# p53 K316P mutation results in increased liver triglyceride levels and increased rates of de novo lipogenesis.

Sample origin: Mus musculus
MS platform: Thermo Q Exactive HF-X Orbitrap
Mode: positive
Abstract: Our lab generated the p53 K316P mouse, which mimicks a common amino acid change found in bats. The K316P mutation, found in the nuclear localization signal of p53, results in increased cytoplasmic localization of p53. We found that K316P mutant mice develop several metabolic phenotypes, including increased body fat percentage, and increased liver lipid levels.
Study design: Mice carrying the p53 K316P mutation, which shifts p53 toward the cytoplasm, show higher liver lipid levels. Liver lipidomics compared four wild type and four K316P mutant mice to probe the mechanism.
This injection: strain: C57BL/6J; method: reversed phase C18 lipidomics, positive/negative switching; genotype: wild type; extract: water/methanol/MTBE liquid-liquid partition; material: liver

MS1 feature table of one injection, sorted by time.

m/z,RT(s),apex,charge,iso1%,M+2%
832.7449,866,8.3e6,-,-,-
866.7676,867,7.7e6,-,-,-
1002.8498,869,2.9e7,1,91,-
921.7301,869,2.1e7,1,73,-
970.8790,869,1.9e7,1,70,-
1762.5106,869,1.8e7,1,88,64
984.8950,869,1.7e7,1,62,-
1736.4962,869,1.7e7,1,136,92
649.5186,869,1.5e7,1,42,-
1785.5739,869,1.0e7,-,-,-
1711.4799,869,8.1e6,-,-,-
869.6995,869,6.8e6,-,-,-
1810.5933,869,6.3e6,-,-,-
938.8160,870,2.6e7,-,-,-
955.7750,870,2.2e7,1,66,-
929.7583,870,2.0e7,1,73,-
623.5039,870,1.7e7,1,33,-
981.7888,870,1.5e7,1,48,-
1515.4669,870,9.7e6,1,62,-
1788.5275,870,9.2e6,1,153,95
679.5657,871,2.3e7,1,47,28
1646.4494,871,1.8e7,1,141,-
997.9004,871,1.7e7,-,-,-
996.8949,871,1.6e7,-,-,-
1010.9122,871,1.2e7,1,77,-
597.4879,871,8.3e6,1,45,-
968.8631,871,7.9e6,1,53,-
933.8646,871,6.5e6,-,-,-
965.8363,871,5.8e6,-,-,-
1814.5388,871,5.4e6,-,-,-
1184.8386,871,4.4e6,-,-,-
1574.4307,871,3.6e6,-,-,-
268.2635,871,2.4e6,-,-,-
961.8204,873,1.7e7,1,69,33
903.7432,873,1.3e7,1,73,-
383.3675,873,9.9e6,-,-,-
1022.9100,873,8.2e6,1,58,-
587.5408,873,7.7e6,1,43,-
1028.8670,873,7.5e6,1,58,-
847.7584,873,6.5e6,-,-,-
